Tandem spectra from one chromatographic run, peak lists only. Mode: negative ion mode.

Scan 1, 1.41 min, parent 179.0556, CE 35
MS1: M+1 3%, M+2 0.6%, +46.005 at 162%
[
134.985 <100>
161.037 <67>
89.074 <49>
143.024 <36>
118.969 <25>
87.016 <12>
113.126 <10>
130.926 <9>
101.090 <7>
158.982 <7>
71.015 <5>
149.040 <5>
107.029 <3>
124.954 <2>
99.041 <2>
133.146 <2>
]

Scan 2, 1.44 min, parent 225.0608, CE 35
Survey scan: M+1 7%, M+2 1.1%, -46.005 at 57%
[
179.048 <100>
206.950 <2>
]

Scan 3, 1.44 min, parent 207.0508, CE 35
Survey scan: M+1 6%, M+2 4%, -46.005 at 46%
[
161.036 <100>
173.049 <47>
74.087 <19>
163.056 <15>
189.087 <6>
84.061 <2>
]

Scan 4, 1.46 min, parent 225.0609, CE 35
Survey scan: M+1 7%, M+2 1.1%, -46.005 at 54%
[
179.080 <100>
]

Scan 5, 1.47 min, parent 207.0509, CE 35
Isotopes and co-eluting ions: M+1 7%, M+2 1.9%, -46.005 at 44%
[
161.079 <100>
173.072 <41>
74.009 <18>
163.036 <12>
189.156 <5>
]

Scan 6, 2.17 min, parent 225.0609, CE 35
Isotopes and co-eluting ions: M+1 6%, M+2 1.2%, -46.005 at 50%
[
179.060 <100>
]

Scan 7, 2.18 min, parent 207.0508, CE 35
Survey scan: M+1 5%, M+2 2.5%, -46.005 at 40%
[
161.072 <100>
173.106 <51>
74.027 <17>
162.992 <14>
189.054 <5>
]

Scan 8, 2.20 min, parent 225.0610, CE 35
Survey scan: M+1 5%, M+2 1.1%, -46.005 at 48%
[
179.155 <100>
]

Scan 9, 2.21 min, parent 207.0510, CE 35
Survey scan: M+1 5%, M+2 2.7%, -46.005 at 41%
[
160.972 <100>
173.155 <47>
74.060 <18>
163.002 <13>
189.151 <3>
134.119 <2>
]

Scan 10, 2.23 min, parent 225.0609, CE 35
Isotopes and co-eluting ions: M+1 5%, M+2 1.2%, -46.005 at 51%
[
179.053 <100>
]

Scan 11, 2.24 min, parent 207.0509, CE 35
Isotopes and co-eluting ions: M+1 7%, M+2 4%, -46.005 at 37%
[
161.070 <100>
173.092 <60>
74.040 <24>
162.958 <17>
189.154 <6>
]

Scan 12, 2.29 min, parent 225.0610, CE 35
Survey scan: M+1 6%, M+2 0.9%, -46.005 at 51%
[
179.027 <100>
]

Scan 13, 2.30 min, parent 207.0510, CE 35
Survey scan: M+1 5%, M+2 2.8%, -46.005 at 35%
[
161.017 <100>
173.079 <44>
74.101 <17>
162.951 <15>
189.114 <7>
]

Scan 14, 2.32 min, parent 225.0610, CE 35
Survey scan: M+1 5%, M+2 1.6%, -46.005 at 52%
[
179.054 <100>
]

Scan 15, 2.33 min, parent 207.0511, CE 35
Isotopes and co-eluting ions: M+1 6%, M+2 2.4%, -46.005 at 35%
[
161.107 <100>
173.045 <56>
74.093 <18>
163.000 <17>
189.088 <4>
]

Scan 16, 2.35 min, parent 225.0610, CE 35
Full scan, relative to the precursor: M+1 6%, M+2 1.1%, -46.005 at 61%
[
178.989 <100>
]

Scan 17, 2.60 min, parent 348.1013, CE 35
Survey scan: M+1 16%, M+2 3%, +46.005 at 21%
[
207.137 <100>
304.102 <80>
]

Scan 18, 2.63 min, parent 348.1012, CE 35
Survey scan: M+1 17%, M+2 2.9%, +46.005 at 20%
[
207.061 <100>
304.085 <81>
]

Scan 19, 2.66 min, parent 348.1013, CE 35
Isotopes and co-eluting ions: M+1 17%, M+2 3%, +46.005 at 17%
[
207.068 <100>
304.040 <78>
]

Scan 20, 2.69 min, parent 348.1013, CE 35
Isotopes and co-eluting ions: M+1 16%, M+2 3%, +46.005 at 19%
[
207.029 <100>
304.123 <75>
]

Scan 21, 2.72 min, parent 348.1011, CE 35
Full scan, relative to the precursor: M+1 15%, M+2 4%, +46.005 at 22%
[
207.049 <100>
304.040 <84>
]

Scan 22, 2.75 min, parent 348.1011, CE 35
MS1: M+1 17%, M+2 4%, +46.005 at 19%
[
207.163 <100>
304.069 <84>
]

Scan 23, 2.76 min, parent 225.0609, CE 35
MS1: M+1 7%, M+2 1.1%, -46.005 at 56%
[
179.054 <100>
]

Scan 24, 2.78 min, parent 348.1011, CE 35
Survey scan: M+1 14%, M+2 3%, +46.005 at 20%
[
207.126 <100>
304.052 <81>
]

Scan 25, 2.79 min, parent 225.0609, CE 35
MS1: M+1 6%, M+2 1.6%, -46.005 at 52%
[
179.030 <100>
]

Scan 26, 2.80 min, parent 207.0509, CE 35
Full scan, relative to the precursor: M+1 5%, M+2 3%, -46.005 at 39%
[
161.027 <100>
173.068 <53>
74.056 <23>
162.981 <12>
189.091 <5>
]

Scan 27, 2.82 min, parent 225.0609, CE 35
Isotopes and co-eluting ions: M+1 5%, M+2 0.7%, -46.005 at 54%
[
179.009 <100>
]

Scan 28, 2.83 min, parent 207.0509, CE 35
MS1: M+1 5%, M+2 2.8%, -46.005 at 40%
[
161.086 <100>
173.067 <53>
73.985 <22>
163.099 <13>
188.965 <6>
]

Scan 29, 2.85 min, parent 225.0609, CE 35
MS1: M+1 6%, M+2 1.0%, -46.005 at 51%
[
179.098 <100>
]

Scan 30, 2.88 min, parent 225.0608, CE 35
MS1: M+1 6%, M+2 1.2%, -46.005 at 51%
[
179.069 <100>
]

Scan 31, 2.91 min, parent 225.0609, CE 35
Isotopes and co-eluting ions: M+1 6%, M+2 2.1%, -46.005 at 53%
[
178.978 <100>
]

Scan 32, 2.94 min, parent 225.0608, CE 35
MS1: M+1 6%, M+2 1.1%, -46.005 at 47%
[
179.032 <100>
]

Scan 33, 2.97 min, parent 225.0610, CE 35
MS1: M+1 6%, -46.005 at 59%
[
178.966 <100>
]

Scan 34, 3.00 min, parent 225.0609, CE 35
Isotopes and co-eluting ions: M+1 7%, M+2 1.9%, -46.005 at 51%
[
179.014 <100>
]

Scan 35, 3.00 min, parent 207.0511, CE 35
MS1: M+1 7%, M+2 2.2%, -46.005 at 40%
[
161.075 <100>
173.128 <51>
74.021 <22>
163.021 <13>
189.159 <4>
134.153 <2>
]

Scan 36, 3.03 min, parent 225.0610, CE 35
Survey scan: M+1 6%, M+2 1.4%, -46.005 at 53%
[
179.064 <100>
]

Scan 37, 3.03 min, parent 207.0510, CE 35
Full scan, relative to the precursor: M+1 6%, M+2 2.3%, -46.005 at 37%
[
161.076 <100>
173.075 <50>
74.056 <23>
163.041 <10>
189.091 <5>
134.126 <2>
]

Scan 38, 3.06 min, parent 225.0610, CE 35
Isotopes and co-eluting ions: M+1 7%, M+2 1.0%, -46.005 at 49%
[
179.036 <100>
]

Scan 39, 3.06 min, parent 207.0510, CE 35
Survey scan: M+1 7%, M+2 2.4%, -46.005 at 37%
[
161.027 <100>
173.112 <48>
74.020 <21>
162.965 <13>
189.103 <8>
]

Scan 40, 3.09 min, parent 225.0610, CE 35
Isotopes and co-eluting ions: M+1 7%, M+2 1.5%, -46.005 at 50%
[
179.030 <100>
]

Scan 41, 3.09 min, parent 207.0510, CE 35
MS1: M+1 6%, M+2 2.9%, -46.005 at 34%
[
161.113 <100>
173.115 <50>
74.040 <19>
163.065 <16>
189.099 <5>
]

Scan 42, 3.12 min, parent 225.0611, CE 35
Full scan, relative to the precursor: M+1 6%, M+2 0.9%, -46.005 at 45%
[
179.065 <100>
]

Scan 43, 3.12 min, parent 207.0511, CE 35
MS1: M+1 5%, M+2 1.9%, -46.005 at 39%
[
161.019 <100>
173.125 <48>
74.067 <16>
163.065 <14>
189.197 <5>
]

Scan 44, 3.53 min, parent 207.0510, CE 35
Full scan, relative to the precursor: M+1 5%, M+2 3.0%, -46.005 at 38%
[
161.117 <100>
173.087 <46>
74.087 <18>
163.048 <15>
189.072 <4>
]

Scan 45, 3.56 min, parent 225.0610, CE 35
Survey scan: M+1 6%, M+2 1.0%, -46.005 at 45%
[
179.021 <100>
]

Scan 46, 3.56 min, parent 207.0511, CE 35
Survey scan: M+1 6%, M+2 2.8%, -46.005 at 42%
[
161.092 <100>
173.050 <51>
74.075 <23>
163.066 <13>
189.079 <6>
]

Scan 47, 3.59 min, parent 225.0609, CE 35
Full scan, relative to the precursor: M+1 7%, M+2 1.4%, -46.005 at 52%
[
179.109 <100>
]

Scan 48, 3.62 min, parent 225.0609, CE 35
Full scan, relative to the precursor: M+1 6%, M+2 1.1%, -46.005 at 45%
[
179.063 <100>
]

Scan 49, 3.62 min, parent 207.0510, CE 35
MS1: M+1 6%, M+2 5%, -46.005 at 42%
[
161.096 <100>
173.039 <53>
74.031 <17>
162.989 <15>
189.065 <4>
]

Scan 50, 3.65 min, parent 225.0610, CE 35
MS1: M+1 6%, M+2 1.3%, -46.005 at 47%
[
179.036 <100>
]

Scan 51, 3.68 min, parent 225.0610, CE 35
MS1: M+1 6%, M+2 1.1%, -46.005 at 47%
[
179.012 <100>
]

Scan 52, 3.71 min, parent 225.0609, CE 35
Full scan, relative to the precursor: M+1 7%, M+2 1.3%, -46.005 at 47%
[
179.085 <100>
]

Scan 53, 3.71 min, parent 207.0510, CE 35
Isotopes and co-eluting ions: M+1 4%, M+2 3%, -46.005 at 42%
[
161.102 <100>
173.073 <67>
74.088 <23>
162.945 <17>
188.989 <5>
]

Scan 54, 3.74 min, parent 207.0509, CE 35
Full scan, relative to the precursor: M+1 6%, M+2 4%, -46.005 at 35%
[
161.020 <100>
173.120 <45>
74.002 <18>
163.044 <10>
189.054 <5>
134.157 <2>
]

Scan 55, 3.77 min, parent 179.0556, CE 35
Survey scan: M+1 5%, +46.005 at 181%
[
161.041 <100>
143.088 <80>
135.143 <77>
88.984 <38>
118.982 <34>
113.085 <17>
149.140 <14>
151.138 <9>
130.890 <8>
101.099 <6>
106.083 <4>
159.209 <3>
70.996 <2>
]

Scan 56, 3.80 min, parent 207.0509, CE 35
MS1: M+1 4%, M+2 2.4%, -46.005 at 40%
[
161.138 <100>
173.018 <67>
73.978 <29>
163.055 <16>
189.104 <8>
]

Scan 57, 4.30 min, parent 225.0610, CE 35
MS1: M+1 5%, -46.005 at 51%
[
178.976 <100>
]

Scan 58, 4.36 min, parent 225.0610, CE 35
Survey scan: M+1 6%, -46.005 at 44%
[
178.928 <100>
]

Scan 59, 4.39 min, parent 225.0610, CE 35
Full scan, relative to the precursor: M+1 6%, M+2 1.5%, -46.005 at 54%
[
178.932 <100>
207.113 <2>
]

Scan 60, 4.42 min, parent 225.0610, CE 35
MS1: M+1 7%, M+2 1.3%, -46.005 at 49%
[
179.084 <100>
]

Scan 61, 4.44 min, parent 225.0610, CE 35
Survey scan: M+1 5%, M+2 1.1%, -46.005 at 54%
[
178.951 <100>
]

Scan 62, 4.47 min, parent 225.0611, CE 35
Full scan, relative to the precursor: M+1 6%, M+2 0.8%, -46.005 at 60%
[
179.057 <100>
]

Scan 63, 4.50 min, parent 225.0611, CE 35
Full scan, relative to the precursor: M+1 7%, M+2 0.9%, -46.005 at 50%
[
179.060 <100>
]

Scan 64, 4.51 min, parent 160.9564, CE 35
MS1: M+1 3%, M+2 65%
[
131.123 <100>
125.002 <57>
89.065 <38>
97.044 <38>
143.076 <27>
85.028 <25>
101.035 <16>
113.007 <15>
99.021 <14>
71.053 <12>
83.012 <11>
73.093 <10>
86.948 <7>
117.071 <6>
132.840 <6>
115.127 <6>
141.088 <5>
59.060 <5>
]

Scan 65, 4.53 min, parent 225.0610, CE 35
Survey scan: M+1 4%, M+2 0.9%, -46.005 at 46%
[
179.072 <100>
207.060 <3>
]

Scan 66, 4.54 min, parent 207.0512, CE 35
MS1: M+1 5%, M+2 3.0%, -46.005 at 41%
[
161.053 <100>
173.105 <55>
74.005 <24>
162.961 <6>
189.029 <6>
71.973 <3>
]

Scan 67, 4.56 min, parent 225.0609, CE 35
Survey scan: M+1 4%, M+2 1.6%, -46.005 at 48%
[
179.039 <100>
]

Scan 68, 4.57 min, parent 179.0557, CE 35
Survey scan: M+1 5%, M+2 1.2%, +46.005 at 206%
[
160.929 <100>
143.043 <83>
89.037 <76>
118.924 <45>
135.047 <34>
130.974 <21>
113.116 <21>
149.052 <17>
100.923 <13>
151.039 <8>
87.026 <7>
164.076 <4>
108.959 <3>
106.944 <2>
84.951 <2>
]

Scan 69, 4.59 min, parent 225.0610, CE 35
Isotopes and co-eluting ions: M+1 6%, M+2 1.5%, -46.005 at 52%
[
179.025 <100>
]

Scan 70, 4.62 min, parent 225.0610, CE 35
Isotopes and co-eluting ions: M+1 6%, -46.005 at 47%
[
179.042 <100>
]

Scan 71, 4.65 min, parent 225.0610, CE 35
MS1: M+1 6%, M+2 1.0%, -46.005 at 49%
[
179.072 <100>
]

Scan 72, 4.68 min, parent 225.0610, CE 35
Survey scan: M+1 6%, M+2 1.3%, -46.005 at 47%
[
179.062 <100>
]

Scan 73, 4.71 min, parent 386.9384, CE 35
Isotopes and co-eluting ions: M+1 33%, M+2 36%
[
272.901 <100>
]

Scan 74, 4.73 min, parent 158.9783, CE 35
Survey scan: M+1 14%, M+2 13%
[
114.977 <100>
131.020 <6>
]

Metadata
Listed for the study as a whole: Jatropha curcas, blank sample
Mass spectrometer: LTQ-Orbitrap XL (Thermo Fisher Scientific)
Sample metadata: isolate: KDRI2022_SE15_JC0004; tissue: fruit; organism: Jatropha curcas
Dataset: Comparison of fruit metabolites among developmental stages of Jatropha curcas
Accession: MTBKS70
